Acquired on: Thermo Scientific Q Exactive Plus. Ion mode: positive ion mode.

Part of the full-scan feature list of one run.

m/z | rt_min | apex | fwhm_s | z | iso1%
90.951 | 12.22 | 3.3e6 | 2 | - | -
504.240 | 12.22 | 3.0e6 | 5 | 1 | 30
389.268 | 12.22 | 2.9e6 | 3 | - | -
436.254 | 12.22 | 2.8e6 | 3 | 2 | 46
105.070 | 12.22 | 2.7e6 | 2 | - | -
92.731 | 12.22 | 2.5e6 | 2 | - | -
91.054 | 12.22 | 2.4e6 | 3 | - | -
833.596 | 12.22 | 1.9e6 | 2 | - | -
337.252 | 12.22 | 1.7e6 | 3 | - | -
119.085 | 12.22 | 1.5e6 | 4 | - | -
131.085 | 12.22 | 1.4e6 | 2 | - | -
145.101 | 12.22 | 1.3e6 | 2 | - | -
128.062 | 12.22 | 1.3e6 | 2 | - | -
353.247 | 12.22 | 1.3e6 | 4 | - | -
92.843 | 12.22 | 1.2e6 | 2 | - | -
107.085 | 12.22 | 1.2e6 | 2 | - | -
118.065 | 12.22 | 9.9e5 | 3 | - | -
466.316 | 12.22 | 9.2e5 | 2 | - | -
159.117 | 12.22 | 8.5e5 | 4 | - | -
93.317 | 12.22 | 8.0e5 | 3 | - | -
450.321 | 12.22 | 6.9e5 | 4 | - | -
772.429 | 12.22 | 6.8e5 | 4 | - | -
133.101 | 12.22 | 6.5e5 | 6 | - | -
703.390 | 12.22 | 6.3e5 | 5 | - | -
509.219 | 12.22 | 6.2e5 | 3 | - | -
90.839 | 12.24 | 4.3e6 | 3 | - | -
463.213 | 12.24 | 2.6e6 | 5 | 1 | 43
246.121 | 12.24 | 2.2e6 | 5 | 2 | 41
431.276 | 12.24 | 1.6e6 | 3 | - | -
738.907 | 12.24 | 9.6e5 | 2 | 2 | 72
805.451 | 12.24 | 9.2e5 | 4 | - | -
313.216 | 12.24 | 8.6e5 | 3 | - | -
750.416 | 12.24 | 8.5e5 | 5 | - | -
97.425 | 12.24 | 7.7e5 | 5 | - | -
713.392 | 12.24 | 5.8e5 | 5 | - | -
200.237 | 12.25 | 2.1e6 | 5 | - | -
706.391 | 12.25 | 1.1e6 | 5 | - | -
739.158 | 12.25 | 1.0e6 | 3 | - | -
717.146 | 12.25 | 9.9e5 | 3 | - | -
390.263 | 12.26 | 2.4e6 | 4 | - | -
